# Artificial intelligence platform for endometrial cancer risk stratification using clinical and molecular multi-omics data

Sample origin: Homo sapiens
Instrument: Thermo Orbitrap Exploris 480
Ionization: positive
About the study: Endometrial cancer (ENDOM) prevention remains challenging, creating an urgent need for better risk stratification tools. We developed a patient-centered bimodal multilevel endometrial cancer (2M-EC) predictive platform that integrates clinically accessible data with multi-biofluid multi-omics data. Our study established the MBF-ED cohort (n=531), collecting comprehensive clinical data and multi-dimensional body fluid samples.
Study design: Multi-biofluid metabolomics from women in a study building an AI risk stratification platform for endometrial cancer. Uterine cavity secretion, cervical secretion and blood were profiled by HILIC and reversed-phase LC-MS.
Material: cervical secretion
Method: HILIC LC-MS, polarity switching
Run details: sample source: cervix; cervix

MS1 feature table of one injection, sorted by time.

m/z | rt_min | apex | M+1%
541.262 | 1.69 | 7.7e5 | -
302.306 | 1.69 | 5.3e5 | -
364.260 | 1.69 | 4.7e5 | -
252.181 | 1.69 | 3.7e5 | -
525.288 | 1.69 | 3.7e5 | -
503.306 | 1.70 | 7.7e5 | -
616.270 | 1.70 | 5.9e5 | -
276.181 | 1.70 | 4.1e5 | -
839.634 | 1.70 | 3.8e5 | -
361.273 | 1.70 | 3.8e5 | -
417.405 | 1.70 | 3.0e5 | -
814.627 | 1.71 | 1.8e6 | 37
799.639 | 1.71 | 1.1e6 | -
164.128 | 1.71 | 1.1e6 | -
548.393 | 1.71 | 8.1e5 | -
426.269 | 1.71 | 7.7e5 | -
87.064 | 1.71 | 6.2e5 | -
621.276 | 1.71 | 4.6e5 | -
284.295 | 1.71 | 3.4e5 | -
849.617 | 1.71 | 2.7e5 | -
146.117 | 1.71 | 2.6e5 | -
530.287 | 1.72 | 4.1e5 | -
766.535 | 1.72 | 4.1e5 | -
629.314 | 1.72 | 4.1e5 | -
617.244 | 1.72 | 3.9e5 | -
790.534 | 1.72 | 3.3e5 | -
283.283 | 1.72 | 2.5e5 | -
828.680 | 1.72 | 2.4e5 | -
804.551 | 1.74 | 2.7e6 | -
214.253 | 1.74 | 1.7e6 | -
302.284 | 1.74 | 7.3e5 | -
818.603 | 1.74 | 5.0e5 | -
341.264 | 1.74 | 4.9e5 | -
776.557 | 1.74 | 4.4e5 | -
448.251 | 1.74 | 4.3e5 | -
115.050 | 1.74 | 4.2e5 | -
651.534 | 1.74 | 3.4e5 | -
275.278 | 1.74 | 2.9e5 | -
187.144 | 1.74 | 2.9e5 | -
765.563 | 1.74 | 2.9e5 | -
664.457 | 1.74 | 2.8e5 | -
813.676 | 1.74 | 2.6e5 | -
89.060 | 1.74 | 2.6e5 | -
521.336 | 1.75 | 1.3e6 | -
636.779 | 1.75 | 6.4e5 | -
777.544 | 1.75 | 5.9e5 | -
385.451 | 1.75 | 5.1e5 | -
585.523 | 1.75 | 4.0e5 | -
181.159 | 1.75 | 3.5e5 | -
586.527 | 1.75 | 2.8e5 | -
371.227 | 1.75 | 2.7e5 | -
686.442 | 1.75 | 2.6e5 | -
704.579 | 1.75 | 2.6e5 | -
626.522 | 1.75 | 2.4e5 | -
84.081 | 1.76 | 1.1e6 | -
169.134 | 1.76 | 1.0e6 | -
276.269 | 1.76 | 5.5e5 | -
470.296 | 1.76 | 5.3e5 | -
129.102 | 1.76 | 4.4e5 | -
531.237 | 1.76 | 4.3e5 | -
801.655 | 1.76 | 4.0e5 | -
247.094 | 1.76 | 3.4e5 | -
85.847 | 1.76 | 2.5e5 | -
708.509 | 1.76 | 2.5e5 | -
726.540 | 1.77 | 1.8e6 | 47
728.558 | 1.77 | 1.5e6 | 45
200.237 | 1.77 | 1.4e6 | -
416.401 | 1.77 | 1.1e6 | -
284.331 | 1.77 | 1.0e6 | -
724.282 | 1.77 | 7.3e5 | 55
530.233 | 1.77 | 6.1e5 | -
418.398 | 1.77 | 4.0e5 | -
209.173 | 1.77 | 4.0e5 | -
178.107 | 1.77 | 3.7e5 | -
160.097 | 1.77 | 3.4e5 | -
95.086 | 1.77 | 3.4e5 | -
610.391 | 1.77 | 3.0e5 | -
246.243 | 1.77 | 3.0e5 | -
265.158 | 1.77 | 2.9e5 | -
850.570 | 1.77 | 2.9e5 | -
112.050 | 1.77 | 2.6e5 | -
824.037 | 1.77 | 2.4e5 | -
307.223 | 1.78 | 9.0e5 | -
380.425 | 1.78 | 5.2e5 | -
328.212 | 1.78 | 3.3e5 | -
764.522 | 1.79 | 7.6e5 | -
730.572 | 1.79 | 5.9e5 | -
768.551 | 1.80 | 9.7e5 | -
576.377 | 1.80 | 8.1e5 | -
357.232 | 1.80 | 7.7e5 | -
382.414 | 1.80 | 4.1e5 | -
524.373 | 1.80 | 3.5e5 | -
623.503 | 1.81 | 4.5e5 | -
313.186 | 1.81 | 2.9e5 | -
418.258 | 1.82 | 2.6e5 | -
541.213 | 1.83 | 1.7e6 | 50
154.086 | 1.83 | 5.4e5 | -
85.623 | 1.83 | 5.0e5 | -
568.271 | 1.83 | 4.5e5 | 58
649.384 | 1.83 | 2.6e5 | -
814.074 | 1.85 | 9.9e5 | 27
703.543 | 1.85 | 7.1e5 | -
382.467 | 1.85 | 4.1e5 | -
765.524 | 1.85 | 3.6e5 | -
637.114 | 1.85 | 3.4e5 | -
824.555 | 1.86 | 1.9e6 | -
774.634 | 1.86 | 1.8e6 | -
663.453 | 1.86 | 6.2e5 | -
716.558 | 1.86 | 5.8e5 | 51
99.092 | 1.86 | 2.9e5 | -
294.243 | 1.86 | 2.9e5 | -
548.728 | 1.87 | 1.0e6 | -
823.544 | 1.87 | 9.5e5 | -
814.576 | 1.87 | 4.8e5 | 56
569.315 | 1.87 | 4.2e5 | -
586.292 | 1.87 | 2.7e5 | -
381.429 | 1.87 | 2.5e5 | -
245.113 | 1.87 | 2.4e5 | -
794.564 | 1.87 | 2.4e5 | -
636.446 | 1.88 | 8.1e5 | -
87.288 | 1.88 | 6.1e5 | -
365.265 | 1.88 | 4.5e5 | -
754.536 | 1.88 | 4.1e5 | -
559.508 | 1.88 | 3.1e5 | -
396.420 | 1.89 | 3.0e6 | 33
208.118 | 1.89 | 3.0e6 | -
700.527 | 1.89 | 1.8e6 | 41
87.177 | 1.89 | 1.2e6 | -
539.049 | 1.89 | 4.3e5 | -
279.232 | 1.89 | 4.0e5 | -
86.097 | 1.89 | 3.4e5 | -
122.096 | 1.89 | 3.2e5 | -
786.505 | 1.89 | 3.1e5 | -
813.683 | 1.89 | 2.9e5 | -
822.539 | 1.90 | 1.7e6 | -
490.459 | 1.90 | 1.5e6 | 37
87.401 | 1.90 | 1.2e6 | -
87.512 | 1.90 | 6.3e5 | -
527.711 | 1.90 | 4.9e5 | 67
272.259 | 1.90 | 4.4e5 | -
612.427 | 1.90 | 3.9e5 | -
740.522 | 1.90 | 3.5e5 | -
118.086 | 1.90 | 3.4e5 | -
601.518 | 1.90 | 2.8e5 | -
154.123 | 1.90 | 2.8e5 | -
880.584 | 1.90 | 2.7e5 | -
439.191 | 1.91 | 2.5e6 | 43
702.542 | 1.91 | 1.7e6 | -
75.100 | 1.91 | 1.2e6 | -
825.559 | 1.91 | 9.9e5 | 58
510.338 | 1.91 | 9.3e5 | 45
585.288 | 1.91 | 7.6e5 | -
85.076 | 1.91 | 4.7e5 | -
388.394 | 1.91 | 4.4e5 | -
84.397 | 1.91 | 4.1e5 | -
548.334 | 1.91 | 3.5e5 | -
577.482 | 1.91 | 2.8e5 | -
127.050 | 1.91 | 2.6e5 | -
129.066 | 1.91 | 2.6e5 | -
563.403 | 1.92 | 8.3e5 | -
437.172 | 1.92 | 7.2e5 | -
800.059 | 1.92 | 6.6e5 | -
483.197 | 1.92 | 3.9e5 | -
231.134 | 1.92 | 3.5e5 | -
561.523 | 1.92 | 3.3e5 | -
450.171 | 1.92 | 3.3e5 | -
167.093 | 1.93 | 5.5e5 | -
576.879 | 1.93 | 4.6e5 | -
481.689 | 1.94 | 2.7e6 | 77
871.329 | 1.94 | 1.7e6 | 79
799.328 | 1.94 | 1.1e6 | 69
772.582 | 1.94 | 1.0e6 | -
547.332 | 1.94 | 6.9e5 | -
209.121 | 1.94 | 3.8e5 | -
673.340 | 1.94 | 3.0e5 | -
654.417 | 1.94 | 2.4e5 | -
436.168 | 1.96 | 2.9e6 | 72
770.568 | 1.96 | 6.2e5 | -
354.647 | 1.96 | 5.1e5 | -
704.580 | 1.96 | 4.5e5 | -
709.292 | 1.96 | 4.4e5 | -
578.078 | 1.96 | 3.3e5 | -
208.170 | 1.97 | 1.8e6 | -
962.371 | 1.97 | 7.5e5 | 70
239.149 | 1.97 | 5.4e5 | -
372.243 | 1.97 | 5.0e5 | -
599.503 | 1.97 | 4.4e5 | -
87.055 | 1.97 | 4.4e5 | -
659.312 | 1.97 | 3.7e5 | -
137.046 | 1.97 | 3.5e5 | -
334.273 | 1.97 | 3.1e5 | -
120.081 | 1.97 | 2.6e5 | -
400.168 | 1.98 | 2.2e6 | -
565.362 | 1.98 | 1.4e6 | 35
836.591 | 1.98 | 6.3e5 | -
598.893 | 1.98 | 4.3e5 | -
195.076 | 1.98 | 4.0e5 | -
198.185 | 1.99 | 2.1e6 | -
266.173 | 1.99 | 1.7e6 | -
244.191 | 1.99 | 1.4e6 | -
112.896 | 1.99 | 1.1e6 | -
163.148 | 1.99 | 7.5e5 | -
773.587 | 1.99 | 6.8e5 | -
95.086 | 1.99 | 3.5e5 | -
84.510 | 2.00 | 1.6e6 | -
381.334 | 2.00 | 1.5e6 | -
84.621 | 2.00 | 8.1e5 | -
774.596 | 2.00 | 6.9e5 | -
114.066 | 2.00 | 5.3e5 | -
82.733 | 2.00 | 5.1e5 | -
282.120 | 2.00 | 4.8e5 | -
360.362 | 2.00 | 4.2e5 | -
811.667 | 2.00 | 3.7e5 | -
482.693 | 2.01 | 1.1e6 | -
242.284 | 2.01 | 1.1e6 | -
180.175 | 2.02 | 1.7e6 | -
317.056 | 2.02 | 5.9e5 | -
798.539 | 2.03 | 2.4e6 | 45
563.069 | 2.03 | 1.3e6 | -
400.670 | 2.03 | 1.2e6 | -
748.613 | 2.03 | 9.5e5 | -
172.153 | 2.05 | 1.2e6 | -
778.537 | 2.05 | 5.3e5 | -
84.286 | 2.06 | 2.5e6 | -
76.076 | 2.06 | 1.6e6 | -
84.397 | 2.06 | 1.2e6 | -
796.281 | 2.06 | 1.1e6 | -
730.573 | 2.06 | 7.1e5 | -
398.436 | 2.08 | 2.8e6 | 26
134.096 | 2.08 | 1.5e6 | -
84.081 | 2.08 | 1.3e6 | -
479.324 | 2.08 | 8.8e5 | -
181.097 | 2.08 | 8.7e5 | -
226.038 | 2.08 | 6.7e5 | -
428.374 | 2.08 | 5.0e5 | -
114.091 | 2.09 | 5.7e5 | -
304.257 | 2.10 | 1.1e6 | -
304.348 | 2.10 | 9.1e5 | -
742.537 | 2.10 | 8.8e5 | -
103.131 | 2.10 | 6.5e5 | -
76.075 | 2.11 | 1.7e6 | -
305.322 | 2.11 | 1.6e6 | -
318.315 | 2.11 | 1.3e6 | -
577.744 | 2.11 | 1.1e6 | -
670.587 | 2.11 | 1.0e6 | -
76.326 | 2.11 | 7.0e5 | -
339.264 | 2.11 | 6.8e5 | -
76.074 | 2.12 | 7.7e5 | -
601.518 | 2.12 | 7.4e5 | -
305.280 | 2.13 | 2.8e6 | -
478.321 | 2.13 | 2.0e6 | -
757.557 | 2.13 | 1.8e6 | -
154.123 | 2.13 | 9.8e5 | -
799.328 | 2.13 | 9.3e5 | -
747.571 | 2.13 | 8.6e5 | -
754.535 | 2.13 | 8.6e5 | -
744.552 | 2.14 | 1.6e6 | 45
643.569 | 2.14 | 1.3e6 | -
609.388 | 2.14 | 1.2e6 | -
646.271 | 2.14 | 1.0e6 | -
186.222 | 2.14 | 9.2e5 | -
320.295 | 2.15 | 2.5e6 | -
134.097 | 2.15 | 1.5e6 | -
307.222 | 2.15 | 8.9e5 | -
858.101 | 2.15 | 8.6e5 | -
338.260 | 2.16 | 3.0e6 | -
746.567 | 2.16 | 1.5e6 | -
92.056 | 2.16 | 8.8e5 | -
198.185 | 2.16 | 6.4e5 | -
613.341 | 2.16 | 5.3e5 | -
76.076 | 2.18 | 2.2e6 | -
304.336 | 2.18 | 2.0e6 | -
718.574 | 2.18 | 1.8e6 | 45
84.286 | 2.18 | 1.7e6 | -
730.537 | 2.18 | 1.6e6 | 50
532.351 | 2.18 | 9.3e5 | -
286.311 | 2.18 | 8.1e5 | -
578.412 | 2.18 | 6.4e5 | -
84.044 | 2.18 | 6.0e5 | -
604.537 | 2.19 | 7.1e5 | -
304.026 | 2.19 | 5.7e5 | -
302.284 | 2.20 | 1.8e6 | -
421.273 | 2.20 | 1.3e6 | -
214.244 | 2.21 | 7.4e5 | -
290.284 | 2.21 | 6.7e5 | -
606.553 | 2.21 | 6.3e5 | -
284.331 | 2.22 | 1.3e6 | -
428.373 | 2.22 | 7.5e5 | -
755.538 | 2.22 | 7.2e5 | -
591.357 | 2.22 | 4.4e5 | -
363.154 | 2.23 | 4.0e5 | -
578.078 | 2.24 | 1.1e6 | -
616.269 | 2.24 | 9.9e5 | 43
276.269 | 2.25 | 7.7e5 | -
716.522 | 2.25 | 6.0e5 | -
772.524 | 2.25 | 5.5e5 | -
553.725 | 2.25 | 5.5e5 | -
162.066 | 2.25 | 4.4e5 | -
555.229 | 2.26 | 9.0e5 | -
358.235 | 2.26 | 5.9e5 | -
244.191 | 2.26 | 5.6e5 | -
568.400 | 2.26 | 4.8e5 | -
588.238 | 2.26 | 4.7e5 | -
770.509 | 2.26 | 4.6e5 | -
115.050 | 2.26 | 4.5e5 | -
72.044 | 2.26 | 3.4e5 | -
527.711 | 2.26 | 3.2e5 | -
909.546 | 2.26 | 2.6e5 | -
592.754 | 2.28 | 8.5e5 | -
628.537 | 2.28 | 6.2e5 | -
620.905 | 2.28 | 5.4e5 | -
725.285 | 2.28 | 5.1e5 | -
657.366 | 2.28 | 4.9e5 | -
575.503 | 2.28 | 4.4e5 | -
384.447 | 2.28 | 3.8e5 | -
252.109 | 2.28 | 3.5e5 | -
285.335 | 2.28 | 3.3e5 | -
231.251 | 2.28 | 3.2e5 | -
458.471 | 2.28 | 2.8e5 | -
81.619 | 2.28 | 2.7e5 | -
235.119 | 2.29 | 2.0e6 | -
180.088 | 2.29 | 1.6e6 | -
361.992 | 2.29 | 1.5e6 | -
357.233 | 2.29 | 1.5e6 | -
558.348 | 2.29 | 3.4e5 | -
720.589 | 2.30 | 2.2e6 | 63
377.965 | 2.30 | 7.2e5 | -
361.074 | 2.30 | 5.0e5 | -
377.048 | 2.30 | 4.8e5 | -
98.919 | 2.30 | 3.9e5 | -
723.297 | 2.30 | 3.4e5 | -
556.233 | 2.30 | 3.2e5 | -
813.683 | 2.30 | 2.9e5 | -
772.581 | 2.30 | 2.6e5 | -
724.280 | 2.31 | 1.1e6 | -
592.419 | 2.31 | 7.9e5 | -
114.893 | 2.31 | 6.5e5 | -
360.217 | 2.31 | 3.6e5 | -
492.833 | 2.31 | 3.6e5 | -
226.217 | 2.31 | 3.5e5 | -
704.521 | 2.31 | 3.0e5 | -
652.411 | 2.32 | 3.1e6 | 34
530.234 | 2.32 | 1.1e6 | 46
568.270 | 2.32 | 8.2e5 | -
858.600 | 2.32 | 4.6e5 | -
84.286 | 2.32 | 4.5e5 | -
186.944 | 2.32 | 3.0e5 | -
244.079 | 2.33 | 2.2e6 | 15
346.018 | 2.33 | 1.6e6 | -
542.217 | 2.33 | 1.6e6 | -
186.076 | 2.33 | 1.2e6 | -
80.948 | 2.33 | 1.0e6 | -
554.364 | 2.33 | 8.3e5 | 38
260.054 | 2.33 | 8.0e5 | -
356.119 | 2.33 | 7.9e5 | -
170.970 | 2.33 | 4.7e5 | -
720.552 | 2.33 | 4.6e5 | -
426.358 | 2.33 | 3.1e5 | -
80.050 | 2.33 | 2.4e5 | -
258.280 | 2.34 | 2.5e6 | 17
238.165 | 2.34 | 2.3e6 | 15
112.896 | 2.34 | 1.8e6 | -
144.065 | 2.34 | 6.9e5 | -
635.385 | 2.34 | 3.6e5 | 46
405.053 | 2.34 | 3.6e5 | -
168.066 | 2.34 | 3.2e5 | -
730.469 | 2.34 | 2.9e5 | -
279.232 | 2.34 | 2.9e5 | -
692.558 | 2.34 | 2.8e5 | -
800.579 | 2.34 | 2.5e5 | -
204.087 | 2.35 | 1.1e6 | -
843.584 | 2.35 | 5.4e5 | -
168.954 | 2.35 | 2.8e5 | -
396.419 | 2.35 | 2.7e5 | -
284.295 | 2.35 | 2.7e5 | -
799.328 | 2.35 | 2.6e5 | -
736.432 | 2.35 | 2.5e5 | -
96.922 | 2.36 | 9.9e5 | -
302.305 | 2.36 | 4.8e5 | -
620.403 | 2.36 | 4.7e5 | -
317.056 | 2.36 | 4.5e5 | -
222.097 | 2.36 | 3.8e5 | -
543.221 | 2.36 | 3.2e5 | -
95.060 | 2.36 | 2.7e5 | -
98.060 | 2.36 | 2.5e5 | -
706.538 | 2.37 | 1.1e6 | 48
242.284 | 2.37 | 7.1e5 | -
753.379 | 2.37 | 6.7e5 | 53
880.615 | 2.37 | 4.9e5 | -
256.318 | 2.37 | 3.3e5 | -
654.417 | 2.37 | 2.9e5 | -
183.174 | 2.37 | 2.6e5 | -
665.796 | 2.38 | 4.4e5 | -
844.085 | 2.38 | 3.5e5 | -
372.243 | 2.40 | 1.1e6 | -
593.089 | 2.40 | 3.5e5 | -
137.046 | 2.41 | 1.3e6 | -
363.154 | 2.41 | 2.7e5 | -
116.071 | 2.41 | 2.4e5 | -
634.242 | 2.42 | 3.5e5 | -
